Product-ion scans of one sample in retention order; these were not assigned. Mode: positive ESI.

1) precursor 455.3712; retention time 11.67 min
{455.3718/100%,413.2340/3%,389.3106/5%,376.3080/4%,333.8201/4%,333.2290/4%,331.1209/3%,329.1963/5%,329.1004/7%,310.3239/5%,309.8330/3%,295.1848/3%,269.2707/4%,256.2634/3%,240.0753/3%,239.0231/4%,237.1020/4%,213.0788/3%,187.9187/4%,185.0184/3%,183.1835/3%,181.0831/4%,174.1494/5%,171.0566/3%,170.9989/4%,165.0863/5%,147.0109/4%,145.0992/6%}

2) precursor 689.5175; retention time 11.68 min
{689.5121/100%,687.5062/4%,686.3868/5%,661.7686/4%,598.4237/5%,575.3724/4%,554.5009/4%,496.7200/5%,470.1027/6%,468.1135/8%,453.3066/4%,447.3004/5%,440.2638/4%,415.2259/5%,369.2977/5%,357.1888/4%,336.2400/4%,324.8632/4%,313.1909/5%,311.1770/5%,287.1754/4%,257.9959/6%,205.0137/4%,184.9712/4%,184.0851/5%,173.0323/4%,162.0033/5%,154.9806/4%}

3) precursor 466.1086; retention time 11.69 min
{466.1081/51%,464.3165/57%,405.1737/43%,384.9094/42%,359.1843/39%,318.2235/43%,292.1162/37%,283.0410/38%,281.0584/35%,281.0362/59%,264.0778/55%,258.0434/34%,247.0752/34%,247.0468/37%,230.0392/62%,229.0451/79%,229.0161/39%,219.0158/100%,215.0056/40%,206.0083/55%,205.0030/95%,202.9860/52%,198.9958/36%,181.0584/40%,172.1152/86%,172.0698/33%,170.0110/37%,162.9611/47%}

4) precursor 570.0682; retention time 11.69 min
{563.0505/27%,561.0515/20%,551.0723/15%,549.0354/71%,548.1578/15%,548.0646/25%,547.0488/53%,532.0315/14%,531.0376/22%,530.0590/15%,529.0390/43%,473.9693/54%,471.9768/49%,410.0101/16%,406.8889/19%,312.3033/26%,311.2916/68%,285.2956/21%,284.3284/25%,284.2972/85%,283.2569/36%,261.0157/26%,234.0318/20%,219.0203/16%,172.8456/16%,172.1185/100%,170.1050/27%,157.0015/18%}

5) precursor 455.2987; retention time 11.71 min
{453.3405/70%,453.2525/43%,453.2184/52%,453.1739/46%,410.3192/39%,392.2786/38%,350.3208/44%,329.0953/41%,319.0093/41%,304.1626/40%,274.9856/43%,266.2504/42%,253.0643/39%,252.8790/40%,247.1079/47%,242.1063/47%,217.0148/38%,205.0077/58%,200.9996/39%,199.0009/40%,186.0121/42%,173.1354/63%,169.0024/43%,168.1461/39%,163.1338/52%,161.1222/67%,148.9748/38%,145.0854/100%}

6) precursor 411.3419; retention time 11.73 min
{411.3440/100%,409.3218/12%,367.0610/15%,346.8008/9%,293.0840/10%,267.2096/13%,258.0556/12%,257.1187/11%,240.2381/11%,204.1245/10%,198.0397/12%,197.1587/11%,184.0238/13%,181.9954/11%,176.0510/12%,174.9968/11%,173.1051/10%,172.1119/11%,170.0307/10%,170.0043/11%,169.0050/10%,166.1617/11%,166.0480/10%,164.9903/14%,156.1476/11%,147.0224/14%,146.0092/11%,145.9763/12%}

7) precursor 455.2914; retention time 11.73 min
{414.2268/57%,375.9639/56%,336.1953/58%,331.1078/100%,329.1398/74%,319.2399/56%,318.2502/78%,305.1077/58%,293.1345/57%,291.1144/59%,283.2621/81%,266.2671/62%,258.9305/63%,252.0596/56%,243.2145/91%,241.0841/65%,219.0195/56%,218.0446/59%,215.1806/63%,210.0405/62%,200.8763/69%,197.0772/59%,196.0339/59%,178.0184/81%,166.1627/58%,156.9963/73%,155.0424/54%,148.9945/61%}

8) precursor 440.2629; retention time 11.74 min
{438.1964/54%,352.6859/43%,311.1504/45%,294.9997/37%,277.1440/32%,215.0301/49%,203.9920/32%,202.0316/44%,198.0416/42%,192.1859/37%,190.0401/34%,189.0088/49%,188.0252/52%,181.0800/100%,181.0110/36%,179.9965/32%,175.9979/33%,174.0110/57%,170.0152/56%,169.9890/44%,167.9892/44%,160.0008/39%,158.0119/59%,155.9912/49%,153.9868/37%,153.1038/40%,152.9742/48%,145.0033/40%}

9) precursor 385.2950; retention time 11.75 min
{385.2928/100%,383.2915/3%,355.2226/3%,341.2909/4%,324.3225/7%,297.2999/3%,276.2006/4%,274.2152/3%,263.9985/3%,261.0627/3%,251.1224/4%,237.0264/3%,215.9538/3%,210.0990/4%,204.1060/3%,204.0805/4%,201.9479/6%,198.0299/3%,186.0200/3%,184.0281/5%,183.9964/3%,172.1139/10%,172.0007/3%,171.0297/3%,171.0011/3%,167.0346/3%,160.9782/3%,157.0015/5%}

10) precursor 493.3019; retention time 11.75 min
{491.4050/79%,491.3616/72%,491.2964/100%,454.6647/69%,441.3558/79%,408.8190/66%,382.1972/68%,362.3088/69%,353.2000/72%,340.2177/78%,325.8155/90%,318.7879/72%,317.1439/66%,291.8166/88%,285.1439/99%,277.0860/72%,212.1627/72%,211.1290/66%,200.1348/97%,185.8747/68%,160.0069/78%,145.1068/84%}

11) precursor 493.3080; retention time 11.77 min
{493.3134/100%,491.3066/2%,491.2816/1%,491.2382/3%,405.3274/1%,398.7445/1%,393.8742/1%,374.9541/1%,371.8469/1%,366.8045/1%,357.2375/1%,356.2908/1%,336.8120/1%,313.0219/1%,271.0125/2%,237.8059/2%,234.0371/1%,228.8129/1%,202.1632/1%,186.9408/2%,186.1339/1%,186.0992/1%,177.1606/1%,162.8723/1%,158.0114/1%,156.0107/1%,155.1589/1%,149.0267/1%}

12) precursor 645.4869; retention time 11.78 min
{645.4877/100%,643.6121/4%,643.4843/5%,643.4507/4%,643.3495/3%,642.4312/3%,504.8337/3%,496.3396/5%,467.8121/3%,438.7932/4%,423.3408/3%,411.4023/3%,374.2253/3%,334.2719/3%,331.2508/3%,325.1971/3%,314.0346/3%,311.2168/3%,302.1488/3%,278.1264/3%,273.1512/3%,232.0592/4%,210.1976/4%,185.9917/3%,184.0718/4%,177.1163/4%,166.9878/3%,149.0196/3%}

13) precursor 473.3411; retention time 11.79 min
{473.3409/100%,471.4307/3%,471.3950/2%,471.3509/4%,442.2396/2%,429.1207/2%,417.9961/2%,376.3825/2%,333.2697/2%,288.0357/3%,287.0510/2%,286.0345/2%,255.1832/2%,246.8673/2%,232.0253/2%,211.0336/2%,208.0841/3%,205.0914/2%,201.2425/3%,199.0230/2%,175.1198/3%,174.1161/11%,173.1221/9%,172.1162/59%,169.9448/2%,167.0015/2%,165.0890/2%,155.0377/2%}

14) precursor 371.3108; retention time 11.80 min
{369.4313/24%,368.4272/17%,346.1006/8%,325.3238/28%,324.3280/100%,312.3239/9%,311.2978/6%,305.2097/6%,287.2828/6%,283.2691/9%,268.2596/6%,234.9089/8%,231.0159/7%,209.0036/5%,196.1552/6%,195.0660/9%,194.0924/9%,190.8500/6%,184.0830/6%,178.9784/6%,175.0053/6%,171.0049/8%,159.0107/7%,158.9731/6%,157.0973/6%,153.0195/6%,150.1042/6%,148.9767/5%}

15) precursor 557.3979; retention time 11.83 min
{555.4539/72%,555.4191/100%,511.9933/12%,511.3844/12%,501.4236/15%,481.2935/14%,474.4182/19%,473.3436/15%,394.2352/17%,379.1919/12%,358.1687/23%,352.1551/25%,338.3501/16%,338.1218/17%,315.1804/15%,315.0849/17%,306.9289/20%,301.2701/11%,298.2239/12%,264.0307/11%,259.1485/12%,243.1562/13%,233.1859/15%,226.0892/22%,180.0289/18%,177.1252/31%,158.9702/12%,147.0121/14%}

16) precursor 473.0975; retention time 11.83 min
{473.0973/71%,471.4092/2%,471.3645/6%,471.2724/2%,471.1038/100%,397.1601/2%,300.0558/2%,288.0350/6%,286.0355/9%,270.0157/3%,174.1139/4%,173.1160/7%,172.1174/46%}

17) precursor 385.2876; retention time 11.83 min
{385.2902/100%,351.1810/3%,324.3345/6%,259.9900/3%,244.0036/4%,233.1937/3%,228.0334/3%,219.0205/3%,216.8990/3%,215.1570/6%,214.1573/14%,210.9484/3%,204.0337/3%,203.0345/4%,201.9424/6%,200.0031/6%,186.0239/5%,185.1337/3%,184.0711/5%,182.0889/3%,179.0068/3%,174.0149/5%,172.1176/4%,169.0206/5%,164.9247/4%,147.0898/4%,146.0676/3%,144.9734/4%}

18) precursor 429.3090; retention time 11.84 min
{427.4026/17%,427.3439/17%,427.3108/11%,412.0247/11%,395.2744/11%,323.1892/11%,321.2725/11%,315.1208/17%,313.2971/13%,312.2986/21%,311.2966/100%,309.3036/10%,277.1055/10%,260.0370/19%,258.0414/12%,231.0332/10%,219.0358/12%,209.1058/11%,195.0187/10%,194.9893/13%,189.0154/16%,186.0203/16%,184.8963/11%,176.0083/10%,173.0198/11%,172.0841/12%,167.0839/11%,164.9951/11%}

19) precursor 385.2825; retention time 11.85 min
{383.3130/56%,340.1548/40%,324.3215/56%,302.8107/45%,301.0147/48%,294.3162/84%,294.0281/40%,262.0481/42%,239.0633/38%,217.0535/44%,214.9520/41%,214.1586/100%,211.9344/69%,198.9618/59%,198.2328/45%,184.0886/40%,184.0311/42%,184.0058/58%,183.0387/40%,179.9774/44%,174.0251/40%,172.1162/97%,160.9835/39%,157.9857/41%,147.0834/48%}

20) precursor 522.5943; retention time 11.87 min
{522.5942/100%,520.6187/3%,520.3593/3%,485.4211/5%,483.4444/3%,435.2214/3%,341.1205/3%,308.1142/3%,298.3716/4%,298.3427/4%,297.1453/3%,283.2911/3%,274.1918/3%,253.1312/3%,242.9125/3%,227.1747/3%,227.1077/3%,213.0805/3%,207.0649/3%,187.0269/3%,186.1241/4%,182.0051/3%,170.0038/3%,163.1053/3%,159.0060/3%,157.0980/3%,156.9864/3%,155.9950/3%}

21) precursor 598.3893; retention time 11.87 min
{598.3947/100%,596.3948/41%,596.3480/24%,595.3772/36%,595.2776/13%,588.2903/11%,561.8427/13%,525.5339/13%,523.1922/16%,487.3296/10%,475.1343/10%,331.2524/11%,326.2222/11%,309.9760/16%,305.2467/10%,304.2584/11%,304.2034/13%,282.1820/12%,226.9484/14%,222.1421/12%,213.2245/13%,201.1212/17%,195.1383/12%,189.0676/13%,185.9032/14%,185.1149/12%,177.1083/11%,168.0199/11%}

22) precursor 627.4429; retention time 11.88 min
{627.4399/96%,625.5445/4%,625.3895/100%,624.4618/4%,622.1335/4%,561.4001/5%,554.3206/4%,535.3425/4%,487.3324/4%,476.1186/4%,474.1853/5%,453.3062/5%,412.2378/4%,387.0285/4%,375.1944/4%,340.0539/4%,335.2824/4%,334.2317/5%,319.2546/4%,311.2891/4%,283.2522/7%,282.1046/5%,243.1317/4%,206.1313/5%,201.1302/4%,196.0916/4%,191.0047/5%,177.0083/4%}

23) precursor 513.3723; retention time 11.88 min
{513.3725/46%,511.3973/100%,495.2806/6%,407.9621/9%,405.1023/6%,384.1591/7%,381.8081/6%,379.7855/5%,356.2143/5%,324.1941/5%,284.2669/16%,283.2680/28%,257.2655/13%,256.2893/6%,256.2624/22%,239.0966/7%,228.2251/8%,218.0130/7%,205.0132/6%,185.1355/6%,174.0426/9%,172.1161/18%,169.1919/6%,166.9822/9%,163.1151/7%,160.0619/6%,158.9623/6%,157.0887/7%}

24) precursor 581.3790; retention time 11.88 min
{579.3752/100%,578.4122/87%,554.3828/45%,464.1915/47%,450.3900/42%,428.2584/51%,421.1592/55%,395.2570/69%,343.2003/47%,339.2411/53%,326.0292/47%,311.1189/53%,277.0419/47%,267.2374/67%,257.0236/62%,253.0939/53%,246.1657/41%,245.0408/58%,213.9390/54%,184.0115/42%,180.0275/41%,173.0344/64%,170.9597/51%,170.0972/41%,159.1131/44%,156.1544/54%,149.0234/54%,148.0846/46%}

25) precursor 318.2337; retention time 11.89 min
{318.2383/100%,316.2798/1%,316.2229/5%,290.1704/1%,280.2581/1%,278.2417/1%,277.2146/1%,262.0866/1%,261.1672/1%,260.1350/1%,259.1591/1%,258.1766/1%,253.1512/1%,250.0184/1%,235.1124/1%,231.9509/1%,227.0570/1%,220.1156/1%,200.1372/1%,190.9848/1%,184.9754/1%,183.1672/1%,180.1126/1%,178.9945/1%,174.1290/1%,149.1308/1%}

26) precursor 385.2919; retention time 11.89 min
{385.2888/100%,383.3317/5%,355.2112/4%,325.3327/4%,324.3219/4%,320.2562/4%,317.2367/4%,313.1524/4%,307.2176/4%,294.3163/4%,268.8915/4%,253.8920/5%,240.9890/4%,211.9464/3%,208.0669/4%,205.0142/5%,201.9384/6%,186.0345/6%,184.8820/5%,184.0296/8%,182.0975/4%,176.0036/4%,174.0289/3%,173.9957/4%,169.0235/5%,167.0327/5%,167.0116/9%,158.0926/3%}

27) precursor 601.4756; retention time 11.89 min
{601.4682/100%,599.9015/5%,599.5140/10%,599.4479/16%,599.3909/8%,599.3484/6%,598.8917/5%,598.6259/5%,598.4333/4%,526.3505/4%,515.3290/4%,508.8659/4%,409.7690/4%,405.2875/5%,375.1884/4%,366.2345/4%,349.2405/4%,345.2222/5%,339.9371/4%,301.2719/5%,255.2386/5%,227.1577/4%,209.0831/5%,205.0804/4%,186.9828/4%,185.0405/4%,171.0569/4%,158.9607/4%}

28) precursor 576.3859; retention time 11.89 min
{576.3807/100%,574.4341/16%,573.4353/12%,559.3804/17%,553.0415/10%,552.0930/10%,552.0426/7%,551.0405/17%,538.0247/12%,535.0445/8%,534.0361/11%,533.0325/7%,455.0915/7%,434.8012/7%,424.3404/6%,384.3547/6%,362.1755/6%,277.2188/11%,233.1850/10%,226.9442/8%,221.1381/9%,205.0914/7%,188.1052/7%,177.1095/16%,175.1018/8%,172.1111/10%,166.0913/9%,165.0926/20%}

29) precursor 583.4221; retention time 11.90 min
{581.3649/100%,580.8325/2%,539.3672/3%,519.3563/2%,510.2903/2%,370.1502/2%,319.2340/2%,318.2389/6%,312.1431/2%,303.1365/2%,287.2825/2%,262.1494/2%,231.0185/2%,189.0133/2%,183.0939/2%,174.1042/3%,158.0126/2%,149.0242/3%}

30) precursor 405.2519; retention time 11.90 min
{405.2555/100%,403.1729/3%,390.2148/3%,387.2572/3%,362.1677/3%,293.1457/5%,284.2661/6%,283.2597/3%,277.0649/2%,213.0498/3%,211.0871/3%,196.1109/16%,191.1725/2%,184.0730/5%,181.0969/4%,181.0272/2%,180.0793/4%,178.0730/4%,174.1290/4%,165.0753/5%,159.9848/3%,154.0875/2%,151.0491/2%,149.0215/6%,148.9942/4%,147.0791/3%,146.1183/3%,146.1012/3%}

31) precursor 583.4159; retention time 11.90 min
{583.4141/81%,581.3636/100%,538.4261/2%,519.3638/2%,475.1875/2%,384.0372/2%,332.0195/2%,327.1400/3%,287.0534/2%,245.1092/2%,237.2192/4%,200.0933/2%,174.1243/2%,173.0362/2%,151.0407/2%,147.1225/2%}

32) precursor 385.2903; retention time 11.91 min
{383.3047/64%,324.3225/53%,318.2406/81%,317.2492/65%,311.1601/45%,305.0604/45%,297.2813/50%,296.3514/51%,280.1617/47%,256.1497/50%,256.1087/45%,254.1288/49%,231.0162/46%,214.1512/49%,211.9335/67%,201.9453/100%,190.0117/48%,183.9267/54%,181.9271/49%,181.0597/47%,177.0789/65%,173.9579/53%,173.0827/51%,172.1208/82%,170.0969/52%,167.0298/51%,155.0238/52%,154.9785/59%}

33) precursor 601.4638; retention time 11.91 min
{601.4592/100%,599.8820/3%,599.5880/4%,599.5412/3%,599.4477/22%,599.3827/3%,599.2979/4%,598.8955/11%,576.3819/3%,540.3958/3%,532.8577/3%,398.7800/4%,385.2561/3%,319.2441/4%,301.1595/3%,300.9372/3%,261.2153/3%,256.8583/3%,250.1350/3%,238.9361/3%,227.1972/4%,221.1378/3%,213.1443/3%,198.0494/3%,169.9640/3%,163.1083/4%,157.0118/3%,146.1024/4%}

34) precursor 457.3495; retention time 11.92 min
{457.3481/100%,455.4092/2%,455.3718/4%,368.2824/2%,344.2569/2%,339.2177/2%,337.2592/2%,329.1049/2%,321.2697/2%,320.2445/2%,318.2374/3%,304.8663/2%,297.1775/2%,290.9409/2%,268.7479/2%,249.1946/1%,247.1991/2%,232.0895/3%,227.2114/2%,222.9838/2%,200.1979/2%,198.9908/2%,190.0564/2%,183.9862/2%,173.1244/2%,173.0771/2%,169.0346/2%,147.0118/2%}

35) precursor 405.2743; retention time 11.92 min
{390.2302/16%,334.1766/18%,332.1812/23%,315.1442/19%,293.1326/56%,284.2651/20%,283.2592/20%,242.9855/17%,211.0756/16%,200.0984/23%,197.0860/18%,196.9736/18%,196.1156/100%,194.0996/22%,188.9991/16%,185.0895/18%,181.0822/35%,180.0809/48%,178.0773/37%,177.0770/18%,171.0678/21%,170.0097/16%,165.0704/18%,158.9599/16%,156.0760/17%,155.0676/15%,149.0267/17%,146.0354/17%}

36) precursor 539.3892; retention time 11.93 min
{539.3848/91%,537.6379/3%,537.3408/100%,474.0933/4%,473.0934/5%,376.2948/3%,345.1936/3%,321.2494/3%,320.8062/2%,312.3117/3%,311.3255/4%,300.8352/4%,286.0302/3%,285.3144/4%,284.2851/4%,283.2637/5%,257.2713/3%,256.2572/6%,246.2434/3%,210.0544/3%,204.9241/3%,204.1302/3%,199.0951/2%,177.1054/3%,173.1293/3%,172.1146/15%,156.0822/3%,152.9871/2%}

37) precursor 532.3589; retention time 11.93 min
{532.3623/100%,530.4120/8%,515.3524/8%,472.1477/7%,472.1073/6%,471.1006/38%,463.3614/5%,447.2694/5%,404.2555/5%,367.1306/9%,365.1068/7%,339.3465/6%,321.2516/6%,284.1232/6%,277.2200/8%,274.8084/9%,262.1126/7%,233.1499/7%,210.0295/8%,209.1138/6%,202.1331/7%,201.0111/6%,191.1112/6%,177.1123/11%,172.1138/10%,169.2154/6%,165.0905/10%,159.1208/6%}

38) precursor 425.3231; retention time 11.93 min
{423.4073/21%,423.3484/100%,378.2484/13%,365.1938/22%,307.1209/12%,301.1430/23%,281.1556/11%,281.1268/11%,269.2587/11%,258.0431/23%,247.0936/15%,217.0832/15%,215.0669/11%,212.0332/11%,205.0466/13%,190.0201/12%,189.1167/11%,189.0190/27%,185.1188/14%,184.0284/17%,183.0501/15%,177.1104/11%,167.1175/25%,167.0136/11%,150.9758/15%,150.0313/15%,145.0234/11%,144.9929/15%}

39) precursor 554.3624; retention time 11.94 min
{552.7100/27%,552.6490/63%,552.4896/25%,552.4244/60%,552.3527/60%,551.6953/32%,551.6289/100%,551.3577/32%,507.2049/30%,489.4302/25%,379.3620/22%,365.1359/21%,353.2530/21%,313.2294/23%,313.1833/22%,307.0919/20%,304.9223/25%,301.2758/24%,287.1685/26%,286.0210/27%,257.2460/32%,245.0493/21%,226.0449/25%,221.1499/32%,184.9880/22%,177.1151/40%,164.0073/21%,151.0752/21%}

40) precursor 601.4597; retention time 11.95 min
{601.4664/100%,599.4579/33%,598.8878/5%,597.3035/6%,542.4240/5%,465.3404/5%,422.0110/5%,336.2489/6%,327.2544/5%,327.1975/5%,321.0390/5%,318.2510/9%,277.1773/5%,255.2305/5%,193.0482/5%,177.1157/7%}

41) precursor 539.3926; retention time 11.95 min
{537.3427/100%,537.2328/6%,522.3654/2%,481.2557/3%,473.1255/4%,471.1075/3%,451.4105/2%,448.3625/3%,421.2354/2%,413.2819/2%,388.0160/3%,311.2892/7%,284.3071/3%,282.2694/3%,280.0237/3%,274.2676/3%,258.2704/3%,256.2670/10%,241.1175/3%,240.2343/4%,221.0471/3%,186.0875/4%,184.0219/3%,183.0243/2%,177.1156/3%,173.1158/3%,155.1004/3%,149.1275/3%}

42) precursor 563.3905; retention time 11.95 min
{561.3947/100%,532.3406/5%,476.3514/7%,475.3395/11%,454.3550/4%,449.3124/4%,448.3086/11%,447.2993/8%,420.3031/3%,419.3064/4%,409.3190/3%,396.2329/6%,354.2929/4%,321.2380/13%,319.2786/5%,303.2376/3%,293.2072/12%,293.1459/3%,291.0914/5%,271.9542/3%,251.0907/4%,243.1739/5%,205.0472/3%,197.1143/4%,177.0417/3%,176.0171/4%,171.1408/3%,155.0164/3%}

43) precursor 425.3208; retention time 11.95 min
{423.4086/68%,423.3735/100%,423.3373/83%,423.2847/35%,423.1974/45%,354.2067/45%,350.6990/48%,315.1160/72%,301.1393/58%,273.0026/34%,258.0284/56%,250.1002/41%,245.0731/52%,219.0548/37%,213.0882/39%,200.0075/38%,198.0439/66%,197.0643/32%,190.0461/60%,185.1335/51%,184.0296/59%,181.0284/34%,172.9956/33%,171.0175/61%,170.0563/50%,169.1529/46%,167.1051/86%,151.9900/48%}

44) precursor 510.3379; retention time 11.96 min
{510.3356/100%,508.5844/10%,508.3643/14%,508.3308/12%,507.3180/6%,502.8686/5%,495.3915/5%,471.0847/6%,427.1418/5%,382.2627/7%,379.8349/7%,378.2007/6%,370.2375/5%,327.2280/7%,327.1866/5%,314.2372/5%,299.3088/6%,283.2586/9%,257.2885/5%,257.2463/5%,239.1424/7%,219.1152/7%,183.0265/5%,177.1228/6%,173.1190/5%,172.1156/5%,167.1263/5%,166.0905/7%}

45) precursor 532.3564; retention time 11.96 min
{530.4248/42%,530.3945/38%,516.3523/61%,515.3792/77%,506.9006/38%,471.0982/92%,466.3561/33%,465.3555/66%,465.3115/77%,464.1449/38%,451.7680/43%,445.3883/33%,424.8749/48%,408.8167/50%,404.2273/50%,395.8141/34%,366.1048/47%,365.1163/100%,363.7859/45%,359.2081/35%,322.2610/34%,263.0655/50%,256.8034/47%,253.0972/38%,243.8797/34%,236.8923/34%,177.1134/77%,165.0917/76%}

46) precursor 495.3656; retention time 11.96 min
{495.3629/73%,493.4406/2%,493.3102/100%,325.1727/3%,318.7947/3%,255.2798/2%,172.8579/2%}

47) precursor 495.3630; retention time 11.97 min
{495.3646/97%,493.4405/3%,493.3145/100%,325.1724/3%,171.0604/2%}

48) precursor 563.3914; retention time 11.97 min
{561.4688/13%,561.3896/100%,532.3524/6%,477.3861/5%,476.3409/5%,475.3406/29%,453.3594/8%,448.3230/8%,448.2918/6%,447.3362/6%,436.3482/5%,420.2759/6%,419.2723/9%,322.2442/6%,321.2670/11%,321.2329/17%,319.2488/5%,293.2617/7%,293.2063/5%,271.1949/8%,243.1712/7%,235.2078/4%,225.2367/4%,190.0435/5%,157.9941/5%,157.1571/5%,150.0949/6%,147.0853/7%}

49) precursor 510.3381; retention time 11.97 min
{510.3391/100%,508.3227/37%,471.7914/13%,471.1327/14%,471.1086/13%,425.2213/9%,355.2935/9%,327.2367/9%,327.1402/8%,318.2361/10%,296.2730/8%,293.2527/8%,284.2877/10%,283.2597/9%,275.1743/9%,263.0167/8%,261.1227/9%,257.2429/10%,256.2698/18%,232.8895/8%,217.8079/8%,213.2142/8%,209.1931/8%,205.0352/8%,189.9995/13%,177.1186/20%,172.1164/23%,169.1980/7%}

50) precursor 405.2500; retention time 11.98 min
{403.2696/20%,336.2993/17%,334.2287/16%,293.1447/41%,292.1370/28%,291.1500/16%,284.2589/43%,239.0699/16%,232.0641/14%,197.0286/24%,196.1121/100%,194.0937/28%,185.0740/19%,182.9923/16%,181.0885/16%,180.0829/26%,179.0851/23%,178.0765/38%,174.0542/15%,171.0683/30%,165.0704/22%,159.0100/15%,158.9903/15%,158.9685/16%,157.0036/15%,155.9954/21%,155.0671/17%,149.0268/30%}

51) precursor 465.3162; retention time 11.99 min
{463.3092/100%,402.1496/12%,380.4408/11%,378.1944/10%,355.3076/20%,340.2014/11%,331.2155/12%,327.1479/13%,318.2340/15%,300.2255/12%,299.2343/13%,258.0523/9%,252.0615/9%,233.0964/11%,232.9974/12%,232.0519/10%,229.0514/10%,219.0206/13%,211.1082/12%,207.0020/10%,205.0066/9%,195.0590/9%,186.0902/11%,172.1161/34%,167.1162/9%,166.1061/12%,154.9877/14%,145.0983/11%}

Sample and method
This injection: extract: acetonitrile; run type: medium control; medium: 10% cheese curd agar; method: Bruker compact qTOF, 90% methanol
Study: 20200311 Pseudomonas psychrophila sp JB418 MS2
Keywords: Pseudomonas psychrophila
